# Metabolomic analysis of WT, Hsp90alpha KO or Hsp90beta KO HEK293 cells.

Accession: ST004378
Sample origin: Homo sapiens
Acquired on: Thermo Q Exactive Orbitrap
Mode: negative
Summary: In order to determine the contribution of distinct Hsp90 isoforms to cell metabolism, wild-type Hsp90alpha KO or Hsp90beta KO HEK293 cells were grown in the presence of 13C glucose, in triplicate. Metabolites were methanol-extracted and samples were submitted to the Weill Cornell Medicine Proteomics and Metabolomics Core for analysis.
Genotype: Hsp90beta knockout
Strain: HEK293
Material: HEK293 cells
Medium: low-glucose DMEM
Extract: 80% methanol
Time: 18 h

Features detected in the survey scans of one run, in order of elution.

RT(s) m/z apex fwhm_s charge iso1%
707 259.036 9.9e4 13 - -
707 118.969 8.5e4 8 - -
707 242.052 8.5e4 24 - -
707 91.031 8.4e4 11 - -
707 92.928 7.6e4 16 - -
707 284.267 7.3e4 11 - -
707 154.028 7.1e4 10 - -
707 157.025 5.7e4 11 - -
707 171.078 4.5e4 23 - -
707 158.127 4.2e4 13 - -
707 218.006 4.0e4 13 - -
707 163.015 4.0e4 12 - -
709 390.095 9.9e4 8 - -
709 204.051 9.8e4 11 - -
709 191.056 8.7e4 26 - -
709 163.052 8.5e4 12 - -
709 162.031 6.3e4 29 - -
709 213.026 5.8e4 20 - -
709 134.025 4.8e4 38 - -
709 122.033 4.3e4 10 - -
709 97.029 3.7e4 11 - -
710 308.098 4.6e5 12 1 16
710 333.052 8.0e4 6 - -
710 522.116 7.6e4 8 - -
710 200.056 7.3e4 17 - -
710 313.116 6.6e4 8 - -
710 241.217 6.2e4 16 - -
710 327.097 6.0e4 8 - -
710 376.079 6.0e4 7 - -
710 412.077 4.7e4 6 - -
710 194.988 4.0e4 10 - -
710 317.110 3.2e4 6 - -
711 258.038 5.0e5 10 - -
711 207.044 4.2e5 10 - -
711 319.037 3.4e5 10 - -
711 274.104 3.0e5 8 - -
711 140.012 2.3e5 16 - -
711 404.126 1.9e5 8 - -
711 550.126 1.2e5 8 - -
711 275.125 9.3e4 11 - -
711 279.018 9.3e4 6 - -
711 341.019 7.6e4 7 - -
711 318.043 5.4e4 6 - -
711 126.936 4.2e4 13 - -
711 156.001 3.7e4 10 - -
711 211.061 3.2e4 13 - -
712 465.109 5.2e5 7 1 19
712 443.127 5.0e5 8 1 21
712 257.176 1.3e5 370 - -
712 481.101 1.0e5 6 - -
712 487.092 1.0e5 7 - -
712 626.199 8.3e4 5 - -
712 478.089 6.2e4 8 - -
712 260.125 5.8e4 11 - -
712 362.079 5.6e4 6 - -
712 172.098 4.9e4 45 - -
712 319.028 4.8e4 5 - -
712 204.070 4.7e4 8 - -
712 142.014 4.3e4 24 - -
712 404.025 4.1e4 8 - -
712 125.044 3.7e4 29 - -
712 163.040 3.7e4 31 - -
712 183.041 3.5e4 13 - -
713 224.070 5.2e5 12 - -
713 396.084 4.8e5 7 - -
713 393.074 4.5e5 7 1 12
713 401.015 2.6e5 13 1 22
713 222.058 1.8e5 10 - -
713 134.028 1.7e5 11 - -
713 406.032 9.8e4 14 - -
713 611.149 7.1e4 16 - -
713 338.996 5.7e4 12 - -
713 231.999 4.9e4 6 - -
713 353.076 4.0e4 7 - -
713 135.020 3.9e4 16 - -
713 169.098 3.5e4 8 - -
715 454.078 2.3e5 7 - -
715 418.090 1.6e5 6 - -
715 337.001 1.4e5 14 - -
715 175.025 8.8e4 12 - -
715 152.046 6.4e4 16 - -
715 120.012 6.2e4 10 - -
715 140.571 5.9e4 7 - -
715 615.166 4.8e4 7 - -
715 182.046 4.5e4 23 - -
715 273.966 4.4e4 13 - -
715 107.053 4.2e4 30 - -
715 128.072 3.7e4 22 - -
715 201.113 3.7e4 13 - -
716 253.050 4.6e5 11 1 10
716 517.112 2.6e5 10 - -
716 156.066 1.3e5 52 - -
716 274.141 7.6e4 13 - -
716 148.044 7.3e4 26 - -
716 301.026 7.1e4 7 - -
716 234.028 7.1e4 10 - -
716 396.108 6.1e4 6 - -
716 558.066 5.8e4 8 - -
716 119.054 4.2e4 32 - -
716 173.056 3.5e4 7 - -
